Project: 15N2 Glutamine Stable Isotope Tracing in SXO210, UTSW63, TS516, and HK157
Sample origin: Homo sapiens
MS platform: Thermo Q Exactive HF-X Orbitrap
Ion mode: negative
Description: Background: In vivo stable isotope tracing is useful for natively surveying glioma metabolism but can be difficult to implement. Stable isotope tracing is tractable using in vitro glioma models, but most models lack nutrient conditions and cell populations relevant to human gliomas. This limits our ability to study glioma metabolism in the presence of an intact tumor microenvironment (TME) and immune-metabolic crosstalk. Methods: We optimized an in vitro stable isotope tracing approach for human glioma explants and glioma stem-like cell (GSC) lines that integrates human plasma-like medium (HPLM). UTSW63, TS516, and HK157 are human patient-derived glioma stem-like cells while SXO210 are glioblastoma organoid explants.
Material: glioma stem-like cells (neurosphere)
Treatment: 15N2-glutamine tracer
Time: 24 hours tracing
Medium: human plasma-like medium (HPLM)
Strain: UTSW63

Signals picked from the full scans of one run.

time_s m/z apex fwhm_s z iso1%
115 237.124 1.2e5 6 - -
115 139.007 1.0e5 5 - -
115 139.076 9.1e4 7 - -
115 199.097 8.2e4 5 - -
115 186.077 7.6e4 7 - -
115 351.038 7.3e4 8 - -
115 726.544 7.2e4 5 - -
115 816.576 7.0e4 22 - -
115 424.307 6.7e4 22 - -
115 160.512 6.2e4 7 - -
115 145.015 5.6e4 8 - -
115 240.016 5.4e4 6 - -
115 144.002 4.8e4 10 - -
117 134.007 5.4e5 5 - -
117 164.035 3.3e5 5 - -
117 149.060 2.2e5 5 - -
117 131.071 1.1e5 5 - -
117 333.203 9.2e4 6 - -
117 113.061 6.3e4 8 - -
117 838.561 3.9e4 22 - -
118 360.239 5.9e5 5 - -
118 214.145 4.3e5 5 - -
118 422.327 3.5e5 17 - -
118 173.118 1.3e5 9 - -
118 186.113 1.1e5 5 - -
118 96.009 8.9e4 37 - -
118 123.020 5.1e4 16 - -
118 185.057 4.3e4 30 - -
119 121.040 5.4e5 5 - -
119 134.047 2.1e5 20 - -
119 95.025 1.2e5 78 - -
119 296.006 8.6e4 31 - -
120 72.009 1.9e5 8 - -
120 168.948 1.0e5 13 - -
120 134.996 9.2e4 9 - -
120 205.159 5.9e4 9 - -
120 225.005 5.5e4 14 - -
120 384.832 4.4e4 19 - -
120 124.004 4.3e4 21 - -
121 814.560 7.1e4 13 - -
122 126.017 6.6e5 272 - -
122 166.054 6.2e5 24 - -
122 169.030 1.1e5 15 - -
122 240.904 4.3e4 14 - -
122 841.579 4.2e4 13 - -
123 385.111 4.5e4 23 - -
125 224.021 5.6e5 263 - -
125 98.025 2.5e5 150 - -
125 187.513 6.1e4 27 - -
125 116.959 6.0e4 30 - -
126 158.126 4.5e4 16 - -
126 183.004 3.9e4 35 - -
127 148.015 1.7e5 98 - -
127 199.951 1.3e5 14 - -
127 124.040 4.5e4 92 - -
127 74.962 4.3e4 9 - -
127 842.591 4.2e4 12 - -
128 205.026 2.0e5 219 - -
128 766.539 4.5e4 39 - -
129 166.054 6.3e5 10 - -
129 125.035 6.2e4 21 - -
129 101.080 4.6e4 12 - -
130 146.966 6.3e5 16 - -
132 168.987 1.1e5 20 - -
133 124.974 5.6e4 12 - -
133 174.964 4.8e4 21 - -
133 115.015 4.8e4 34 - -
133 309.170 4.1e4 23 - -
134 100.961 2.6e5 6 - -
134 185.014 4.8e4 6 - -
134 210.005 4.7e4 24 - -
134 109.988 3.9e4 27 - -
134 384.830 3.9e4 55 - -
135 129.030 7.7e4 24 - -
136 261.029 4.4e4 15 - -
136 141.048 4.1e4 24 - -
137 86.025 7.7e4 50 - -
139 185.014 5.3e4 8 - -
139 137.028 5.1e4 19 - -
140 100.961 3.1e5 17 - -
140 321.027 8.0e4 63 - -
140 124.996 7.0e4 9 - -
141 160.015 2.0e5 24 1 21
141 125.024 1.0e5 13 - -
141 160.949 5.9e4 77 - -
141 199.134 3.8e4 23 - -
142 211.963 2.3e5 14 - -
142 108.983 7.7e4 63 - -
144 101.042 6.6e4 47 - -
144 135.915 5.2e4 22 - -
146 375.030 5.9e4 63 - -
146 136.969 5.3e4 37 - -
146 125.002 5.2e4 12 - -
146 140.986 5.1e4 16 - -
147 182.521 6.3e4 42 - -
147 181.009 4.7e4 13 - -
147 154.087 3.9e4 30 - -
148 220.887 1.0e5 94 - -
148 125.035 5.0e4 24 - -
148 210.005 4.9e4 16 - -
